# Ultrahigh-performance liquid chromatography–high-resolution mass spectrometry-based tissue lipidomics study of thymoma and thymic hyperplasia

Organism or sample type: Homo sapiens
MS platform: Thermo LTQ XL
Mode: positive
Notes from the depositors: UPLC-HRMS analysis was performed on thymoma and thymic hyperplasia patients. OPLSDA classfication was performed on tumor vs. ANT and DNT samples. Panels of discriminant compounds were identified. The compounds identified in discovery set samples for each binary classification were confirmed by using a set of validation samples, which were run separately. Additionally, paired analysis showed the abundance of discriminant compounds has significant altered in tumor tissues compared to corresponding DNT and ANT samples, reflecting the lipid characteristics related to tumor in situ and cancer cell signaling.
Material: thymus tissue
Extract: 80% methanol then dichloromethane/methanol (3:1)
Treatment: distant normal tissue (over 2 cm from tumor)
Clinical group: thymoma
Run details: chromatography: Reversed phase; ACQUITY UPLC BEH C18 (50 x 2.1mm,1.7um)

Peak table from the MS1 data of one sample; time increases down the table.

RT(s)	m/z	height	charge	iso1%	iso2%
512	777.562	4.8e3	-	-	-
512	186.149	4.1e3	-	-	-
513	152.071	1.1e4	-	-	-
513	116.081	6.8e3	-	-	-
513	921.857	6.0e3	-	-	-
513	275.277	6.5e3	-	-	-
513	429.391	6.1e3	-	-	-
513	141.113	5.2e3	-	-	-
513	424.301	4.9e3	-	-	-
513	123.091	4.3e3	-	-	-
514	760.510	7.0e3	-	-	-
514	760.687	5.7e3	-	-	-
514	782.604	5.3e3	-	-	-
515	818.604	7.0e3	-	-	-
515	385.360	5.3e3	-	-	-
515	144.065	4.5e3	-	-	-
516	230.176	7.1e3	-	-	-
516	429.421	6.4e3	-	-	-
516	452.384	5.6e3	-	-	-
516	100.112	5.5e3	-	-	-
516	139.058	4.5e3	-	-	-
516	413.266	4.3e3	-	-	-
516	134.987	4.0e3	-	-	-
517	756.590	2.8e4	1	53	-
517	457.399	4.4e3	-	-	-
518	537.534	7.1e3	-	-	-
518	735.545	5.0e3	-	-	-
518	146.081	4.3e3	-	-	-
518	734.634	4.1e3	-	-	-
519	199.970	1.1e4	-	-	-
519	772.525	4.3e3	-	-	-
520	761.560	1.1e4	-	-	-
520	734.604	9.1e3	-	-	-
520	810.648	7.3e3	-	-	-
520	692.522	5.9e3	-	-	-
520	338.319	4.5e3	-	-	-
521	198.096	1.5e4	-	-	-
521	815.622	5.5e3	-	-	-
521	726.522	4.9e3	-	-	-
521	187.047	4.4e3	-	-	-
522	786.826	6.8e3	-	-	-
522	792.565	5.3e3	-	-	-
523	840.573	2.3e4	-	-	-
523	812.633	1.3e4	-	-	-
523	788.558	1.3e4	-	-	-
523	786.352	8.1e3	2	63	-
524	786.526	3.0e4	-	-	-
524	786.496	2.0e4	-	-	-
524	787.690	1.4e4	-	-	-
524	786.433	1.1e4	3	95	-
524	825.558	1.1e4	-	-	-
524	787.513	1.0e4	-	-	-
524	413.279	9.3e3	-	-	-
524	238.095	6.2e3	-	-	-
524	787.761	5.6e3	-	-	-
524	786.337	5.1e3	2	145	-
525	786.551	3.7e4	-	-	-
525	787.642	3.4e4	1	28	-
525	198.094	1.9e4	-	-	-
525	789.627	1.8e4	-	-	-
525	786.405	9.8e3	3	129	-
525	786.375	9.1e3	2	66	-
525	1169.939	9.0e3	1	96	-
525	760.658	8.6e3	-	-	-
525	762.613	6.7e3	-	-	-
525	787.744	6.5e3	-	-	-
525	734.608	5.7e3	-	-	-
525	855.577	4.8e3	-	-	-
525	198.013	4.6e3	-	-	-
525	874.573	4.4e3	-	-	-
526	752.560	4.0e4	1	45	12
526	196.653	2.1e4	-	-	-
526	841.576	1.4e4	-	-	-
526	199.966	1.4e4	-	-	-
526	787.714	1.3e4	-	-	-
526	805.573	1.1e4	2	88	-
526	902.567	1.1e4	1	51	-
526	786.919	7.6e3	2	63	-
526	786.304	7.4e3	2	121	-
526	786.926	7.1e3	2	67	-
526	786.317	5.7e3	-	-	-
526	786.203	5.1e3	-	-	-
526	789.170	5.0e3	-	-	-
527	760.555	2.5e4	1	40	-
527	412.777	2.3e4	-	-	-
527	384.336	1.7e4	1	32	-
527	797.590	9.8e3	1	41	-
527	126.055	9.3e3	-	-	-
527	785.600	8.4e3	-	-	-
527	786.833	8.3e3	-	-	-
527	786.219	6.3e3	-	-	-
527	788.850	6.3e3	-	-	-
527	196.778	6.3e3	-	-	-
527	786.341	5.7e3	-	-	-
527	704.577	4.6e3	-	-	-
527	429.392	4.4e3	-	-	-
528	787.529	1.5e4	-	-	-
528	870.551	1.2e4	1	44	-
528	787.463	8.1e3	-	-	-
528	786.296	5.9e3	-	-	-
528	844.538	4.4e3	-	-	-
529	786.554	3.8e4	1	46	-
529	760.567	3.2e4	-	-	-
529	760.613	2.5e4	-	-	-
529	196.904	1.0e4	-	-	-
529	810.631	6.8e3	-	-	-
529	786.360	6.7e3	-	-	-
529	970.556	6.3e3	1	91	-
529	786.904	5.5e3	-	-	-
529	786.261	5.4e3	-	-	-
529	764.599	5.1e3	-	-	-
529	826.563	5.0e3	-	-	-
529	760.513	4.5e3	-	-	-
530	786.655	4.2e4	1	40	-
530	786.709	2.6e4	1	41	-
530	824.554	2.2e4	-	-	-
530	787.653	2.0e4	-	-	-
530	787.670	1.5e4	-	-	-
530	942.560	7.0e3	-	-	-
530	618.428	5.1e3	-	-	-
530	790.626	5.1e3	-	-	-
530	786.251	5.0e3	-	-	-
531	786.680	3.1e4	-	-	-
531	714.543	2.1e4	-	-	-
531	786.716	1.9e4	1	56	-
531	786.850	9.0e3	-	-	-
531	798.090	7.3e3	-	-	-
531	854.573	6.5e3	-	-	-
531	541.537	6.0e3	-	-	-
531	239.147	5.1e3	-	-	-
531	786.383	6.6e3	-	-	-
531	810.567	5.3e3	-	-	-
531	764.559	4.9e3	-	-	-
532	199.968	1.3e4	-	-	-
532	786.435	8.0e3	-	-	-
532	787.735	5.3e3	-	-	-
532	241.576	4.5e3	-	-	-
533	760.624	2.0e4	-	-	-
533	735.592	9.0e3	-	-	-
533	199.971	6.9e3	-	-	-
533	754.619	6.2e3	-	-	-
533	577.495	4.7e3	-	-	-
533	193.974	4.6e3	-	-	-
534	659.543	1.8e4	-	-	-
534	384.323	8.8e3	-	-	-
534	161.071	5.1e3	-	-	-
534	384.376	4.2e3	-	-	-
534	198.011	4.1e3	-	-	-
535	540.534	2.4e4	-	-	-
535	383.335	6.6e3	-	-	-
535	838.560	4.6e3	-	-	-
535	124.039	4.5e3	-	-	-
535	655.469	4.4e3	-	-	-
535	740.522	4.2e3	-	-	-
535	186.149	4.1e3	-	-	-
536	760.623	1.2e4	-	-	-
536	787.546	8.3e3	-	-	-
536	810.654	7.6e3	-	-	-
536	794.584	5.2e3	-	-	-
536	883.608	4.2e3	-	-	-
537	794.567	2.4e4	1	48	-
537	198.092	1.7e4	-	-	-
537	780.634	1.6e4	-	-	-
537	660.556	7.1e3	-	-	-
537	966.312	6.5e3	-	-	-
537	1046.792	5.8e3	-	-	-
537	550.628	5.3e3	-	-	-
537	137.107	4.7e3	-	-	-
537	662.571	4.4e3	-	-	-
538	658.540	3.3e4	-	-	-
538	572.441	1.6e4	1	31	-
538	790.532	1.0e4	1	53	-
538	786.472	8.5e3	-	-	-
538	686.571	5.8e3	-	-	-
538	710.517	4.2e3	-	-	-
538	769.693	4.2e3	-	-	-
539	786.701	1.0e4	-	-	-
539	882.606	9.0e3	-	-	-
539	663.495	5.1e3	-	-	-
539	339.336	4.3e3	-	-	-
540	787.573	1.9e4	-	-	-
540	789.666	1.6e4	-	-	-
540	171.992	9.2e3	-	-	-
540	799.859	6.6e3	-	-	-
540	1047.796	5.0e3	-	-	-
540	848.559	4.9e3	-	-	-
540	810.567	4.1e3	-	-	-
541	384.336	2.2e4	1	36	-
541	781.638	9.3e3	-	-	-
541	761.614	9.2e3	-	-	-
541	385.359	6.6e3	-	-	-
541	758.605	6.3e3	-	-	-
541	359.371	6.2e3	-	-	-
541	194.060	4.2e3	-	-	-
542	786.555	1.8e4	1	38	-
542	384.369	8.4e3	-	-	-
542	820.619	6.5e3	1	66	-
542	760.541	6.4e3	-	-	-
542	789.682	4.7e3	-	-	-
542	146.081	4.6e3	-	-	-
